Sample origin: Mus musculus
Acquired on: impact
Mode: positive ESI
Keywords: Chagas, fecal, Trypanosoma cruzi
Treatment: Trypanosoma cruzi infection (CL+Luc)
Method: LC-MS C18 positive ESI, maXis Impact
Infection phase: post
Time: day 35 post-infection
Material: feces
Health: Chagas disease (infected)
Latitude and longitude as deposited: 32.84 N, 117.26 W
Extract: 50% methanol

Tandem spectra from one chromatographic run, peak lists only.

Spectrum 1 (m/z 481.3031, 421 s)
[(86.1026,78);(95.0922,44);(104.1124,225);(123.1201,37);(125.0041,180);(126.0262,32);(137.1367,36);(149.0635,26);(149.1003,56);(149.1364,24);(165.0947,261);(166.1004,24);(177.0966,24);(181.0298,70);(184.0774,254);(185.0789,27);(187.0400,366);(188.0416,67);(191.1094,29);(201.1655,26);(203.1101,24);(205.0498,33);(205.1253,86);(217.1278,32);(224.0954,61);(231.1375,25);(236.0788,48);(240.1033,73);(245.1605,27);(315.2323,47);(317.2476,1000);(318.2501,183);(319.2640,28);(425.3416,33);(464.3001,24);(479.2765,44)]

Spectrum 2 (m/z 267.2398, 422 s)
[(83.0532,198);(95.0919,295);(97.0341,427);(109.1053,233);(111.0494,265);(123.1208,203);(155.1115,295);(195.1419,395);(197.1611,240);(211.1728,1000);(225.1887,483)]

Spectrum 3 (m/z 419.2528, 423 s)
[(81.0758,52);(93.0756,36);(95.0911,82);(107.0909,40);(109.1059,67);(121.1057,41);(123.1208,84);(133.1064,75);(135.1219,57);(147.1226,54);(151.0789,73);(151.1167,59);(159.1212,58);(169.0905,82);(171.1211,37);(181.0896,71);(182.0621,67);(187.0799,46);(191.0736,55);(195.1067,69);(197.0848,1000);(198.0881,124);(199.0828,39);(203.1093,42);(205.0904,48);(209.0818,38);(217.0876,39);(219.1060,63);(221.0820,37);(223.1016,40);(231.1054,153);(232.1092,44);(235.0997,138);(237.1156,91);(245.1196,38);(263.1302,74)]

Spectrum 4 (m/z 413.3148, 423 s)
[(85.0320,110);(93.0736,59);(95.0891,93);(105.0760,92);(107.0905,76);(109.0711,98);(109.1062,200);(121.1069,65);(123.0496,67);(123.1229,81);(131.0914,86);(133.1078,201);(135.1215,193);(137.0643,1000);(138.0712,66);(145.1070,70);(147.1220,150);(149.1361,63);(151.0777,54);(153.1284,66);(161.1363,94);(163.0790,235);(163.1511,61);(175.1510,54);(177.0949,641);(178.1017,65);(185.1317,82);(189.0940,106);(189.1665,91);(190.0990,61);(191.1109,198);(192.1170,55);(203.0986,58);(203.1808,122);(255.2113,53);(397.3083,89)]

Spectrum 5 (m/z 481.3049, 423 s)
[(81.0725,47);(86.1002,84);(95.0914,90);(104.1107,153);(109.1073,82);(123.1230,50);(125.0042,116);(147.1188,51);(149.1009,176);(159.1205,70);(165.0951,669);(166.0974,68);(181.0312,77);(184.0771,316);(187.0390,372);(188.0449,103);(189.1326,86);(191.1120,66);(197.0858,86);(203.1100,63);(205.1239,159);(217.1215,71);(219.1412,48);(224.0931,370);(231.1433,128);(236.0789,69);(240.1022,130);(245.1541,48);(280.1583,79);(292.1598,46);(315.2307,65);(316.2392,57);(317.2483,1000);(318.2499,200);(425.3452,140);(479.2822,56)]

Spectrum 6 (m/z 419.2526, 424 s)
[(93.0765,71);(95.0909,73);(107.0904,71);(109.1069,98);(119.0898,52);(121.1059,62);(123.1216,95);(133.1061,77);(135.1224,53);(147.1222,69);(149.1379,65);(151.0803,59);(161.1369,57);(165.0965,52);(169.0906,103);(181.0905,80);(182.0605,99);(187.1549,54);(191.0734,76);(195.1056,74);(197.0848,1000);(198.0883,102);(199.0816,64);(201.1688,56);(203.1108,51);(205.0909,70);(217.0889,52);(219.1048,80);(221.0846,76);(221.1229,50);(231.1049,194);(235.1007,101);(237.1161,81);(245.1201,60);(263.1338,55);(399.3269,107)]

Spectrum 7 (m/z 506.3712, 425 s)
[(86.1017,142);(93.0733,20);(103.0807,29);(104.1125,684);(105.1133,32);(109.1056,22);(117.0972,27);(125.0047,372);(131.0751,152);(137.1025,22);(145.1060,37);(161.1279,23);(163.1509,27);(165.0958,21);(166.0672,72);(181.0303,265);(184.0772,1000);(185.0807,56);(197.0917,24);(240.1029,194);(241.1084,39);(443.2607,27);(503.2856,33);(503.3319,38);(504.2968,24);(504.3433,51)]

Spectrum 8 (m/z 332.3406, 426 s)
[(91.0596,803);(92.0628,53);(95.0909,51);(240.2726,1000);(241.2779,155)]

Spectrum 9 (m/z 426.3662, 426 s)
[(81.0740,58);(85.0343,863);(93.0757,91);(95.0907,83);(107.0922,68);(109.1062,180);(121.1045,150);(122.0308,127);(123.1233,63);(133.1075,154);(135.0841,93);(135.1216,224);(137.1359,82);(139.1167,82);(144.1053,138);(145.1044,83);(147.1196,111);(149.0994,106);(149.1389,104);(151.0800,168);(159.1213,99);(161.1380,138);(163.1526,88);(164.0443,62);(165.0974,54);(173.1348,93);(175.1165,66);(185.1371,53);(187.1521,86);(189.1314,92);(191.1124,64);(215.1840,119);(367.2863,209);(371.2968,197);(411.3656,53);(426.3609,1000)]

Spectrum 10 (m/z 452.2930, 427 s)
[(81.0770,113);(92.0207,45);(93.0767,58);(95.0903,85);(105.0763,33);(107.0900,97);(109.1063,153);(120.0165,216);(121.0016,127);(121.1059,148);(123.0480,76);(123.1217,105);(131.0930,29);(133.1055,39);(135.1210,82);(136.1244,30);(138.0276,341);(147.1230,42);(149.1381,176);(151.0424,61);(159.1226,35);(161.1376,74);(162.0260,1000);(163.0307,104);(163.1545,60);(165.0955,50);(177.1684,38);(180.0354,87);(185.1398,41);(186.0247,29);(189.1676,49);(191.1836,41);(203.1829,51);(205.1248,28);(399.3285,40);(450.2271,114)]

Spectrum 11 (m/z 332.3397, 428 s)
[(91.0597,812);(92.0627,37);(95.0901,33);(109.1044,43);(240.2733,1000);(241.2764,185)]

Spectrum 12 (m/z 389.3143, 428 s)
[(81.0758,151);(93.0762,171);(95.0905,254);(105.0761,148);(107.0909,327);(109.1070,198);(119.0913,319);(121.1051,297);(133.1065,392);(135.1219,424);(145.1055,197);(147.1212,454);(149.1373,493);(159.1212,205);(161.1369,370);(163.1170,131);(163.1528,208);(173.1375,145);(175.1532,241);(177.1325,152);(187.1525,191);(189.1673,140);(201.1686,246);(203.1837,122);(209.1576,159);(211.1520,134);(215.1835,382);(229.1637,148);(235.1734,128);(243.2166,122);(261.1894,245);(275.2066,160);(321.2618,189);(339.2705,152);(371.2982,1000);(372.2993,233)]

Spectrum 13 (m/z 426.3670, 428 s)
[(85.0344,767);(95.0897,72);(107.0906,151);(109.1058,164);(119.0911,65);(121.1058,145);(122.0324,69);(123.1188,68);(133.1059,146);(135.1210,278);(144.1060,87);(145.1087,91);(147.1210,142);(149.1009,107);(149.1371,241);(151.0804,123);(159.1207,95);(161.1375,174);(163.1523,240);(164.0404,76);(171.1224,86);(173.1382,81);(175.1523,149);(187.1542,99);(191.1104,130);(201.1696,81);(215.1821,98);(229.2030,73);(235.1708,65);(261.1852,125);(275.2058,102);(289.2188,68);(367.2865,71);(371.2979,668);(372.2998,155);(426.3618,1000)]

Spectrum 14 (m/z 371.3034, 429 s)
[(79.0603,246);(81.0760,348);(93.0749,302);(95.0913,604);(105.0756,397);(107.0916,611);(109.1060,512);(119.0898,489);(121.1058,579);(133.1060,734);(134.1098,185);(135.1217,1000);(145.1060,446);(147.1210,970);(149.1009,313);(149.1362,643);(159.1216,556);(161.1370,878);(163.1527,311);(173.1349,259);(175.1526,574);(185.1375,187);(187.1525,361);(189.1324,246);(189.1683,274);(201.1681,583);(203.1460,233);(207.1423,246);(211.1525,323);(215.1829,630);(229.1637,300);(229.1988,397);(235.1743,319);(261.1883,540);(289.2205,219);(321.2576,306)]

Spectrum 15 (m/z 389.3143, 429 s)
[(81.0761,157);(93.0756,148);(95.0912,344);(105.0748,162);(107.0914,339);(109.1065,312);(115.0805,197);(119.0899,385);(121.1059,357);(133.1068,424);(135.1218,514);(147.1217,607);(149.1373,394);(159.1222,192);(161.1374,655);(163.1169,172);(163.1525,247);(175.1518,273);(177.1314,151);(185.1342,154);(187.1513,165);(189.1686,206);(201.1682,251);(215.1835,385);(229.1624,189);(229.1976,250);(235.1729,277);(243.2139,256);(261.1889,289);(275.2039,190);(277.2202,148);(289.2207,167);(321.2603,243);(339.2708,233);(371.2972,1000);(372.3016,221)]

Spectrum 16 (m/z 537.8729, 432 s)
[(86.1024,308);(87.0492,531);(99.0870,296);(101.1001,169);(103.0440,496);(115.0804,273);(117.0970,1000);(119.0778,162);(123.1202,202);(131.0744,402);(132.1066,783);(157.1288,219);(175.1386,852);(184.0789,335);(233.1792,231);(303.1455,375);(331.2105,290);(361.1842,431);(389.2507,200);(419.2296,333);(477.2716,473);(503.3248,192);(504.3333,750);(511.3352,450);(512.3514,158);(535.3148,542);(536.3394,327)]

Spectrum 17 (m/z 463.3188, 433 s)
[(81.0765,63);(95.0912,80);(99.0871,41);(103.0788,60);(109.1070,112);(131.0761,393);(133.1043,70);(135.1208,87);(139.0804,46);(147.1232,49);(149.1011,62);(149.1358,51);(151.0803,1000);(152.0741,47);(161.1342,56);(165.0962,131);(173.1010,55);(175.1157,60);(175.1498,51);(177.0963,130);(191.1087,120);(192.1191,49);(205.1280,93);(217.1703,49);(273.1706,47);(301.1752,45);(327.1827,64);(331.2158,62);(345.1912,49);(389.2530,47);(403.2314,72);(433.2655,71);(443.3644,41);(460.3395,71);(461.2765,97);(461.3169,86)]

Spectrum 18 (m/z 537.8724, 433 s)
[(87.0499,366);(103.0442,1000);(108.0934,459);(109.1070,285);(115.0807,377);(117.0965,986);(131.0776,427);(149.1398,278);(157.1264,491);(175.1370,982);(184.0765,637);(277.2220,441);(303.1426,399);(313.1989,769);(361.1855,997);(419.2220,630);(477.2769,566);(478.2711,391);(495.3441,285);(504.3267,420);(511.3396,954);(535.3196,647);(536.3035,452)]

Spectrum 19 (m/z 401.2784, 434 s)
[(93.0751,39);(95.0908,24);(107.0912,44);(109.1067,35);(121.1065,37);(123.0865,26);(133.1073,20);(135.1217,90);(137.0639,71);(147.1210,35);(149.1366,61);(150.0710,26);(151.0799,1000);(152.0829,100);(161.1386,51);(163.0817,38);(165.0980,23);(175.1538,22);(177.0943,70);(177.1315,24);(189.0956,41);(191.1110,203);(195.1394,37);(205.1267,71);(217.1262,30);(263.2113,23)]

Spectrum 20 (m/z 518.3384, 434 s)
[(79.0740,292);(99.0865,330);(103.0440,805);(117.0967,981);(131.0769,219);(135.1220,249);(157.1074,287);(157.1277,216);(161.0859,243);(175.1371,319);(221.0820,324);(233.1806,219);(313.2010,416);(317.1607,332);(331.2144,243);(332.2267,205);(347.2202,205);(375.2006,594);(415.2294,257);(433.2455,284);(482.3167,384);(489.3274,319);(489.8254,249);(491.2870,487);(499.3398,351);(515.3423,622);(515.3732,1000);(516.3481,719)]

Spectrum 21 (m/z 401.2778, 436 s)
[(95.0902,21);(107.0918,27);(121.1073,28);(123.0845,35);(123.1227,27);(133.1042,21);(135.1224,55);(137.0659,24);(145.1072,20);(147.1215,33);(149.1389,35);(150.0715,20);(151.0801,1000);(152.0839,97);(163.1172,21);(177.0943,90);(177.1331,28);(189.0952,46);(191.1109,292);(192.1145,43);(203.1092,25);(205.1266,106)]

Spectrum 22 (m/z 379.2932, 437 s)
[(81.0738,29);(102.0600,31);(105.0778,29);(109.1092,60);(120.0674,32);(123.0486,1000);(124.0527,35);(135.1223,42);(137.0640,29);(151.0819,113);(163.0825,30);(191.1095,24);(333.2823,83);(361.2731,164);(377.2630,25)]

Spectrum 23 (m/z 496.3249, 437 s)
[(86.1020,383);(87.0506,271);(95.0905,342);(98.9909,363);(104.1119,273);(116.0751,703);(117.0949,342);(121.1052,329);(131.0742,288);(137.0666,200);(151.0854,205);(151.1143,256);(155.0143,1000);(165.0944,241);(173.0233,249);(184.0761,376);(313.2014,283);(345.2393,210);(371.2257,215);(389.2192,571);(429.2513,234);(447.2537,259);(467.3103,566);(467.8091,329);(487.3213,332);(493.2800,283);(493.3331,241);(494.2961,351);(494.3568,420)]

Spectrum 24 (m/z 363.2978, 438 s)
[(81.0741,40);(95.0893,50);(123.0488,1000);(124.0522,51);(131.0899,52);(137.0636,278);(149.0258,42);(149.0647,327);(163.0804,296);(164.0833,68);(177.0939,76)]

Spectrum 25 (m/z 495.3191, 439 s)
[(86.1023,429);(95.0895,336);(98.9898,410);(116.0764,686);(117.0944,361);(121.1065,224);(131.0780,235);(135.1214,325);(149.0624,227);(149.1007,254);(155.0152,1000);(161.1014,208);(163.1510,210);(165.0939,443);(174.1058,216);(175.1348,241);(184.0790,276);(191.1099,249);(223.1115,363);(313.1622,246);(313.1998,314);(331.1792,522);(389.2173,290);(447.2574,650);(467.3122,680);(477.2950,470);(493.2896,869);(493.3315,516)]

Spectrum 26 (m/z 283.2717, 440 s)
[(67.0611,32);(69.0760,104);(79.0608,46);(81.0760,122);(83.0555,35);(83.0913,184);(85.1075,31);(91.0596,41);(93.0752,167);(95.0907,185);(96.0944,31);(97.0698,138);(97.1062,155);(107.0907,186);(109.1064,109);(111.0856,81);(111.1215,49);(119.0904,26);(121.1061,184);(123.1224,49);(125.1004,79);(135.1214,183);(139.1159,66);(149.1370,180);(153.1321,68);(163.1523,87);(167.1474,30);(177.1679,48);(181.1631,36);(191.1846,39);(205.2007,27);(211.1728,37);(225.1887,119);(239.2046,38);(247.2457,44);(281.2509,1000)]

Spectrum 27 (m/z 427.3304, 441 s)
[(95.0920,25);(107.0900,21);(109.1065,22);(121.1049,20);(123.0858,33);(123.1212,27);(133.1061,25);(135.0852,20);(135.1218,51);(147.1222,22);(149.1364,24);(151.0799,1000);(152.0832,123);(165.0947,40);(175.1150,24);(177.0962,57);(191.1105,224);(192.1140,34);(205.1263,95);(339.2253,38)]

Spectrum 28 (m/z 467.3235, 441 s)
[(149.1000,47);(151.0800,98);(152.0822,45);(167.1123,25);(193.1230,28);(194.1293,70);(261.1870,22);(295.1671,33);(317.2483,1000);(318.2529,216);(319.2540,32);(465.3027,101)]

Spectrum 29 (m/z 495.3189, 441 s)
[(95.0912,483);(98.9914,478);(107.0906,341);(109.1076,198);(117.0948,205);(121.1065,285);(133.0903,239);(133.1065,295);(135.1203,259);(149.1378,222);(155.0153,1000);(161.1345,196);(165.0928,268);(166.0966,302);(171.1175,200);(184.0788,403);(203.1110,200);(203.1815,222);(233.1531,188);(245.1644,186);(355.1943,205);(447.2571,222);(477.3055,401);(479.3463,215);(492.3378,200);(493.2956,799);(493.3362,459)]

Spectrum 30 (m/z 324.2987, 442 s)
[(62.0669,176);(67.0609,276);(69.0759,96);(79.0607,298);(81.0758,732);(83.0911,113);(91.0600,157);(93.0750,264);(95.0911,1000);(97.0695,93);(97.1054,93);(98.0654,124);(105.0495,63);(105.0749,226);(107.0904,248);(109.1062,455);(111.0839,72);(119.0909,144);(121.1052,245);(123.1213,225);(133.1057,239);(135.1213,182);(137.1373,111);(147.1216,174);(149.1374,152);(151.1511,63);(161.1377,138);(163.1520,86);(175.1530,96);(177.1659,62);(245.2331,76);(247.2424,78);(263.2406,120);(293.2147,60);(306.2825,908);(307.2687,307)]
